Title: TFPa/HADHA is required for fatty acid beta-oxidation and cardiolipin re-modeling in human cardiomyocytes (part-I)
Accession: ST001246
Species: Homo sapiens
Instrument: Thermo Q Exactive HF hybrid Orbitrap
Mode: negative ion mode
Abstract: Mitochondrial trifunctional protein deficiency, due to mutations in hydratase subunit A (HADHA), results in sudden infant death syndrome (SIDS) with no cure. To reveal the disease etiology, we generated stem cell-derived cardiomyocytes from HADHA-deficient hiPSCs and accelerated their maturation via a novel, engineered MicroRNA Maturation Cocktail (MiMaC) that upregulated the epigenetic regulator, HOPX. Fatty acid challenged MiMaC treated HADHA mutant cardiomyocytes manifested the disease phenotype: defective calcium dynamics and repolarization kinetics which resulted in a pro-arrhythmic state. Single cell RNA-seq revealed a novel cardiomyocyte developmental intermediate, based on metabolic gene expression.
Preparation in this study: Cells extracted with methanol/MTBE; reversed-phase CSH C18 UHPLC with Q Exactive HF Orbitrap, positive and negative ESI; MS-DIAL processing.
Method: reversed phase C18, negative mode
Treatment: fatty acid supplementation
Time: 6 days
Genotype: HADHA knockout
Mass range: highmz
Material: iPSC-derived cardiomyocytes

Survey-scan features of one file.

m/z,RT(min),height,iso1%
1655.9585,8.40,3.3e4,-
1593.9273,8.40,3.1e4,-
1628.9345,8.40,2.9e4,-
1547.8883,8.40,2.9e4,-
1539.9123,8.40,2.8e4,-
1691.9535,8.40,2.3e4,-
1602.9285,8.40,2.2e4,-
1350.3587,8.40,2.0e4,-
1711.9065,8.40,1.8e4,-
1520.8685,8.40,1.8e4,-
1508.9377,8.40,1.1e5,-
1595.9365,8.40,8.1e4,83
1586.9094,8.40,6.0e4,83
1679.9643,8.40,4.1e4,-
1543.9540,8.40,3.7e4,-
1626.9275,8.40,2.6e4,-
1666.9326,8.40,2.6e4,116
1335.3447,8.40,2.5e4,-
1694.9231,8.40,2.5e4,-
1516.9436,8.40,2.5e4,-
1447.1607,8.40,1.7e4,-
1677.9374,8.40,4.2e4,89
1561.8668,8.40,3.7e4,-
1468.4472,8.40,2.1e4,-
1541.9204,8.41,2.7e4,-
1430.9807,8.41,1.7e4,-
1591.9210,8.41,2.3e4,-
1514.9360,8.43,1.1e5,56
1585.9046,8.43,5.3e4,-
1588.8863,8.43,4.8e4,120
1680.9701,8.43,1.9e4,-
1424.1732,8.43,1.1e5,67
1509.9428,8.43,9.1e4,55
1423.7576,8.43,9.1e4,-
1603.9454,8.43,6.7e4,110
1507.9106,8.43,5.8e4,-
1614.9071,8.43,4.6e4,-
1461.9030,8.43,3.5e4,-
1223.9098,8.43,2.7e4,-
1426.1343,8.43,2.5e4,-
